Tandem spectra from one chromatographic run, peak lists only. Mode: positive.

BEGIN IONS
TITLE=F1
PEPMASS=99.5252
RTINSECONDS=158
80.937 9
86.999 40
88.001 11
88.017 55
88.119 11
88.944 9
96.002 67
97.023 100
END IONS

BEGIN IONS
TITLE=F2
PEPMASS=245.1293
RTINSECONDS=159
86.087 19
101.052 20
105.030 20
109.098 25
120.076 100
121.078 23
134.058 21
153.051 27
167.177 21
189.111 22
199.100 22
210.151 28
211.150 26
216.029 39
217.116 22
225.056 20
235.015 25
243.230 20
END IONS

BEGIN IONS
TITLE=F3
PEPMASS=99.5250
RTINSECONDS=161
79.010 13
86.014 12
86.996 30
88.016 62
88.084 6
90.943 6
95.017 7
96.002 43
97.004 16
97.022 100
END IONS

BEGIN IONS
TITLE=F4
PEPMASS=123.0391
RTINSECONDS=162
79.048 30
88.016 7
94.114 7
95.038 6
97.019 7
103.038 9
105.043 17
105.064 100
106.067 8
109.032 10
112.025 5
123.042 42
END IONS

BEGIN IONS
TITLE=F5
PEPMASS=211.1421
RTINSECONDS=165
84.950 3
86.088 16
98.054 4
99.056 2
110.056 5
114.086 9
126.073 2
138.122 5
149.011 3
151.034 2
154.076 2
155.154 5
165.009 2
182.133 2
183.150 7
184.151 2
207.025 2
211.142 100
END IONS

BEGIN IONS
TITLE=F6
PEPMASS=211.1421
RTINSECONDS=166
83.016 2
84.952 2
86.089 19
98.051 7
114.086 8
115.999 2
132.019 4
138.124 3
153.060 2
154.073 5
168.136 2
169.988 3
183.143 5
191.020 4
193.122 2
195.095 2
196.115 3
211.141 100
END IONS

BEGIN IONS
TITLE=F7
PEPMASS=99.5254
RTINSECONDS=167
79.014 8
86.999 28
88.018 55
88.047 4
88.084 4
95.984 8
96.006 34
97.022 100
98.000 5
END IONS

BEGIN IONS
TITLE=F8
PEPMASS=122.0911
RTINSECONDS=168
79.044 11
97.022 44
105.063 100
106.065 10
110.027 11
119.011 16
122.091 27
END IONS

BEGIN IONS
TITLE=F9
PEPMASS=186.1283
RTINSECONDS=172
79.014 22
83.039 17
93.027 20
97.020 16
97.096 15
98.056 19
114.084 16
115.959 17
121.096 17
140.103 31
145.100 18
153.941 19
163.114 100
164.115 49
173.074 16
174.097 17
181.125 98
182.124 32
END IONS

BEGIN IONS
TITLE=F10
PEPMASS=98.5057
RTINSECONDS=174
86.000 10
86.997 34
88.016 25
95.021 10
96.004 100
END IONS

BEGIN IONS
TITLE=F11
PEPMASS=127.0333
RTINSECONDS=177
81.027 4
84.951 8
93.010 4
98.052 4
102.966 8
108.037 11
109.022 11
115.023 5
120.980 5
127.035 100
END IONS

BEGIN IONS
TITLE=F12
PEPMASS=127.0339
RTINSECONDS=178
81.025 14
83.973 10
84.950 11
102.938 7
108.041 6
108.136 13
109.022 19
127.032 100
END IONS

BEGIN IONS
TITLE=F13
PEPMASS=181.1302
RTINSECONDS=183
81.028 10
93.015 11
94.053 12
99.050 16
106.935 8
109.071 8
112.070 9
122.074 8
124.064 9
125.036 14
138.058 14
140.068 11
141.954 14
153.134 62
162.093 18
163.086 8
164.068 13
181.132 100
END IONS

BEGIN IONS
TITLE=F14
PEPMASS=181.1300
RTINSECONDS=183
85.067 10
90.942 11
94.066 6
111.086 6
121.078 8
122.010 7
125.101 8
131.967 7
137.125 8
138.064 6
143.020 6
145.045 6
153.134 32
154.080 6
159.968 21
166.071 10
177.013 7
181.132 100
END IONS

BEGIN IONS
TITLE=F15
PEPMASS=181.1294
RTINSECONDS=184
90.939 7
97.068 16
102.964 8
126.917 7
127.034 10
138.061 23
147.162 9
153.134 100
153.188 9
154.035 11
157.971 8
159.973 15
164.075 7
164.097 8
166.067 8
170.076 10
175.071 8
181.132 97
END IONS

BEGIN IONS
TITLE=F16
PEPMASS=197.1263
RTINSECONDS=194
84.037 2
98.055 6
99.084 3
100.068 2
102.076 4
110.052 4
123.091 3
137.044 3
140.110 3
141.136 2
142.130 2
154.069 14
161.065 3
162.996 5
169.126 6
174.973 2
193.000 2
197.126 100
END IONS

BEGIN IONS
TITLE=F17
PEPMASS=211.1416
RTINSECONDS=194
86.091 11
95.078 2
98.053 3
99.034 2
114.083 4
123.064 3
126.032 3
140.058 3
153.063 4
154.070 6
155.075 3
166.128 2
171.112 3
177.117 3
178.099 3
183.149 7
204.993 3
211.143 100
END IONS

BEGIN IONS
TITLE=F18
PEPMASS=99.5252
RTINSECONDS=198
86.996 27
88.017 100
89.049 7
96.002 35
97.021 55
END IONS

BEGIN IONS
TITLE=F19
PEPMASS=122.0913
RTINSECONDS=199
79.047 15
80.985 16
88.014 9
97.021 19
99.942 9
105.039 7
105.064 100
117.021 11
122.091 18
END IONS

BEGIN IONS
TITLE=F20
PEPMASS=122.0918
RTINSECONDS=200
88.018 14
99.937 8
103.048 8
104.003 15
105.063 100
117.956 8
120.038 14
122.092 42
END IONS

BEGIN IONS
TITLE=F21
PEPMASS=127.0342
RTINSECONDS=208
75.937 5
81.027 11
82.057 19
84.075 4
84.939 5
84.953 24
97.022 7
108.036 16
109.022 55
114.016 8
116.026 11
127.035 100
END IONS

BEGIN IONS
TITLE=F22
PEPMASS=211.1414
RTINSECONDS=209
86.074 2
86.089 11
98.054 9
110.052 3
114.090 4
124.108 3
138.050 3
138.126 10
139.127 2
147.944 3
154.067 6
165.976 3
183.143 6
193.068 3
193.098 3
202.033 2
204.061 2
211.141 100
END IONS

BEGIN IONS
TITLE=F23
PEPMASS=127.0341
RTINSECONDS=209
82.058 6
84.035 5
84.952 36
102.965 8
108.040 6
108.091 10
109.022 24
113.018 5
116.027 5
120.944 5
127.034 100
END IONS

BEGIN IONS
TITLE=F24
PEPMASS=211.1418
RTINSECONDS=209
86.090 13
87.095 4
98.055 10
114.088 2
122.071 3
138.125 5
148.109 2
154.069 6
164.990 3
165.137 2
166.121 2
171.062 2
183.144 4
185.163 2
189.112 2
202.072 2
206.035 2
211.142 100
END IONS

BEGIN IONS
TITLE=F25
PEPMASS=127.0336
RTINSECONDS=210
81.063 8
84.951 12
93.014 8
102.968 9
104.960 9
105.024 10
108.039 8
109.023 32
110.055 9
111.992 11
114.039 6
114.058 4
127.033 100
END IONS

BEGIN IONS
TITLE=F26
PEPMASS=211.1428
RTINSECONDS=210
86.089 23
98.054 6
105.023 2
122.075 2
127.087 4
138.123 4
143.070 2
155.078 1
155.151 1
157.074 2
171.095 2
183.151 5
185.035 2
189.081 2
194.111 2
203.008 1
208.063 2
211.142 100
END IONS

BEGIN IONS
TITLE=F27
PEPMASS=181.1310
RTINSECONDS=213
100.071 11
118.943 9
121.059 11
122.075 10
127.996 11
135.003 10
138.063 19
139.005 9
151.985 12
153.131 23
154.135 10
160.034 12
162.085 9
169.048 27
177.078 13
177.977 11
178.045 8
181.132 100
END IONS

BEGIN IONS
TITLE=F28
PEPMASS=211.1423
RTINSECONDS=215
86.053 2
86.090 13
87.093 2
98.054 8
114.083 2
115.087 2
138.122 3
150.062 2
154.071 5
164.081 2
167.097 2
171.103 2
181.074 3
184.999 3
191.020 2
194.124 2
206.993 2
211.141 100
END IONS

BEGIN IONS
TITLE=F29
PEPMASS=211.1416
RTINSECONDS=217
86.089 20
98.053 4
102.965 2
105.029 3
138.124 2
143.993 4
154.070 3
155.150 2
162.004 3
165.118 2
168.943 3
169.006 2
176.979 2
183.150 7
186.985 2
197.096 3
209.039 2
211.141 100
END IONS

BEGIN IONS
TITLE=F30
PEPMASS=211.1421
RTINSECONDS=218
74.924 2
86.090 17
87.091 2
98.055 8
109.059 3
114.086 2
127.084 2
138.134 2
149.101 2
151.122 2
154.073 3
160.995 2
165.948 2
176.986 2
181.152 3
183.022 2
183.155 3
211.142 100
END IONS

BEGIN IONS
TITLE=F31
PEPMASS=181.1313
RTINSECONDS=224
87.093 10
102.937 7
112.026 11
116.100 10
123.072 6
138.060 6
138.088 9
141.953 8
147.969 6
148.007 13
153.136 70
158.072 10
159.965 24
163.078 7
181.130 100
END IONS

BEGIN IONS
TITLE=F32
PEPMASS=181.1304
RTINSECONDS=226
111.087 26
136.945 16
137.033 14
138.072 13
140.017 18
140.945 13
149.985 16
153.134 28
154.141 28
155.064 10
159.969 24
161.108 11
162.190 13
163.010 18
163.994 18
177.973 19
178.071 13
181.132 100
END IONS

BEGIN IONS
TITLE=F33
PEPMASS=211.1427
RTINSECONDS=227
86.089 16
87.095 4
95.079 3
96.038 3
98.055 2
114.094 3
127.072 3
138.126 3
147.954 3
154.065 3
155.021 3
155.145 2
169.056 3
182.033 4
183.146 11
184.118 3
196.075 4
211.141 100
END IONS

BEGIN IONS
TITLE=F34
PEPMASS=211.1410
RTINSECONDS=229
84.953 3
86.089 18
87.090 3
87.951 2
98.055 6
113.954 2
114.086 12
137.078 2
138.127 3
155.077 2
155.149 3
166.002 2
166.119 2
167.001 3
183.143 6
188.076 2
193.152 2
211.142 100
END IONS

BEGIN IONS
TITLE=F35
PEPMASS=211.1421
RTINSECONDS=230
84.950 2
86.091 8
87.099 2
97.062 2
97.096 2
114.083 4
127.083 5
149.003 2
150.931 2
151.013 3
154.073 4
166.121 2
168.971 2
180.104 2
183.149 14
193.087 2
209.134 2
211.143 100
END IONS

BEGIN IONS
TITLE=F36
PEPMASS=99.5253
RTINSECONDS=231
86.997 53
88.016 68
96.006 38
97.022 100
98.022 12
END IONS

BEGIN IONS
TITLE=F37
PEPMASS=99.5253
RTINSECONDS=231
86.998 30
88.017 32
90.940 4
96.004 80
96.130 8
97.023 100
END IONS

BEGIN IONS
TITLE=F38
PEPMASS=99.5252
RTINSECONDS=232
79.007 16
86.994 13
88.017 100
90.940 5
96.003 84
97.023 74
END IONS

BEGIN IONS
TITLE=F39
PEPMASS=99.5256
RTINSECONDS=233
86.998 47
88.018 42
88.113 11
96.004 36
97.003 21
97.022 100
97.983 14
END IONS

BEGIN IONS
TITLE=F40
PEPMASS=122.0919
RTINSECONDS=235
97.023 21
105.064 100
106.068 8
111.033 10
122.091 29
END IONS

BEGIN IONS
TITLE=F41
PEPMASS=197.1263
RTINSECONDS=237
96.044 3
124.107 7
124.995 3
144.035 4
150.989 3
151.980 3
154.068 4
156.050 4
161.987 3
168.068 5
169.000 5
169.134 16
174.965 3
183.061 3
185.035 3
192.959 3
192.997 3
197.127 100
END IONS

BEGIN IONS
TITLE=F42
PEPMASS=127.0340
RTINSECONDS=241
81.025 7
81.058 5
82.063 9
84.953 9
85.955 8
102.962 14
109.022 13
120.970 6
127.034 100
END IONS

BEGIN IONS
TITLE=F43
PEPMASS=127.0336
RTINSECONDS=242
81.064 7
84.949 41
102.962 11
103.026 12
107.943 9
108.036 11
109.025 9
112.023 14
116.033 11
120.979 7
127.033 100
END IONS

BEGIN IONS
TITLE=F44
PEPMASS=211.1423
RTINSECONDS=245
84.949 2
86.089 11
98.054 5
100.078 3
114.087 5
121.027 3
130.995 2
138.121 3
140.138 2
146.010 3
154.069 3
162.002 2
165.136 2
169.073 2
176.155 2
183.144 6
199.019 3
211.140 100
END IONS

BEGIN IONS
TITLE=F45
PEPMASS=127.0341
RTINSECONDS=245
82.062 7
83.040 4
84.951 30
98.090 5
99.077 5
108.036 8
109.025 16
110.056 8
115.997 11
120.978 6
127.035 100
END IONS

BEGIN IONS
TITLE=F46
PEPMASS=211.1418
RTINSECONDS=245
84.953 2
86.087 12
98.056 4
99.056 3
114.086 7
123.093 2
127.083 4
139.127 3
155.150 6
158.972 2
158.993 2
163.049 4
183.122 3
183.149 9
192.113 2
195.146 3
197.018 2
211.143 100
END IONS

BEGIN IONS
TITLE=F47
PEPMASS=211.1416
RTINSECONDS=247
86.089 11
98.054 3
114.086 3
126.927 2
132.022 3
138.126 4
139.131 2
140.130 2
141.104 2
154.067 4
165.998 2
166.121 3
178.015 2
179.096 2
183.149 5
188.972 5
201.006 3
211.143 100
END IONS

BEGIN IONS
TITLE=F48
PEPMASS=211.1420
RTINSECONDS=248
84.949 3
86.092 11
98.052 3
100.070 2
114.087 5
123.087 3
133.094 3
135.088 2
136.053 2
150.053 2
155.076 3
155.145 3
166.093 3
183.140 8
186.987 3
187.074 3
194.102 2
211.142 100
END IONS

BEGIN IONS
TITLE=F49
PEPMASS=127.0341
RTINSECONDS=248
81.023 9
81.036 9
82.054 11
84.950 23
88.018 14
98.063 6
102.965 24
108.040 6
120.980 12
127.034 100
END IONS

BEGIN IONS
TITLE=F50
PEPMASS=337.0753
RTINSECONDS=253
80.015 8
102.961 7
130.929 8
150.975 7
190.086 6
214.980 8
234.964 7
245.093 11
267.097 7
271.010 7
286.954 9
296.007 7
313.114 7
331.116 6
334.969 8
335.031 6
335.194 9
337.073 100
END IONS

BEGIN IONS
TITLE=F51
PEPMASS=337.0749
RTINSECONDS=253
84.955 4
167.006 3
167.074 5
176.996 4
184.925 5
190.974 4
195.134 4
201.043 3
227.041 4
250.051 4
272.993 3
276.918 5
299.065 4
320.227 4
329.108 4
331.112 7
335.102 5
337.075 100
END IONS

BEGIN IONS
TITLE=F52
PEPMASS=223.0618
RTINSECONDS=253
102.941 6
124.074 9
127.027 8
161.966 8
169.030 12
172.006 7
174.990 7
179.968 7
180.982 10
186.027 9
189.098 6
190.998 10
201.011 7
208.951 7
209.012 7
212.060 10
216.998 8
223.061 100
END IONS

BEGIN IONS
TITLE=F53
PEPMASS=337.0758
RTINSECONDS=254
88.947 10
95.079 12
221.156 9
225.020 11
234.145 10
238.964 11
253.070 11
255.092 10
259.045 10
299.061 17
301.043 11
302.965 13
321.094 13
331.120 46
332.125 11
335.197 12
335.227 36
337.075 100
END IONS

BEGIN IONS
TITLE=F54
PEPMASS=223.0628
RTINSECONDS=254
104.052 82
109.060 58
109.093 64
124.089 85
132.082 73
138.050 55
151.021 76
158.993 85
163.970 70
169.028 55
170.961 36
173.003 55
179.021 73
182.972 88
188.965 100
194.991 52
221.117 73
223.060 94
END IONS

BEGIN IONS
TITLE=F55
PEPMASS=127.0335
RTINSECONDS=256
75.003 7
84.953 51
93.014 8
102.929 6
102.966 5
108.020 7
108.040 7
109.018 16
115.021 10
120.975 20
127.033 100
END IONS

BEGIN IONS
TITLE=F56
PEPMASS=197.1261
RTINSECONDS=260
85.060 4
98.054 7
100.069 5
113.069 8
124.109 6
133.964 3
139.030 5
141.134 5
152.098 3
154.070 5
169.132 12
171.089 4
172.981 4
173.077 4
174.986 9
193.006 3
195.038 4
197.126 100
END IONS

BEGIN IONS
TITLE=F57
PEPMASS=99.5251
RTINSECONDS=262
86.997 31
87.919 6
87.983 6
88.015 100
90.940 5
96.004 61
96.979 5
97.023 56
END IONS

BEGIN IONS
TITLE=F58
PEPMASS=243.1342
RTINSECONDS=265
98.053 8
121.048 15
128.980 9
132.945 5
135.148 6
149.092 8
153.141 8
172.111 8
182.033 6
196.964 7
208.972 5
216.871 6
225.110 6
233.030 10
243.134 100
END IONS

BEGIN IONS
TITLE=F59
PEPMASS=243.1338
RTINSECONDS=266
139.071 6
149.004 6
153.041 4
153.065 4
159.081 4
165.006 6
171.098 5
186.991 5
200.069 8
207.989 8
215.020 7
218.941 6
220.110 6
221.124 5
226.175 7
226.218 5
229.101 5
243.135 100
END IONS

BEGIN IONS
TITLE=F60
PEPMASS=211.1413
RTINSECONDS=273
86.089 19
98.054 10
98.969 3
114.074 3
114.085 2
137.061 3
137.997 3
138.064 3
138.123 5
149.934 3
151.009 2
153.060 2
155.150 2
171.102 2
181.070 2
183.145 10
196.072 3
211.143 100
END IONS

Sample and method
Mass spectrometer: maXis
This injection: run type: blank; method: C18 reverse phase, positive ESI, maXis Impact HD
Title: HMP cultures full set
Repository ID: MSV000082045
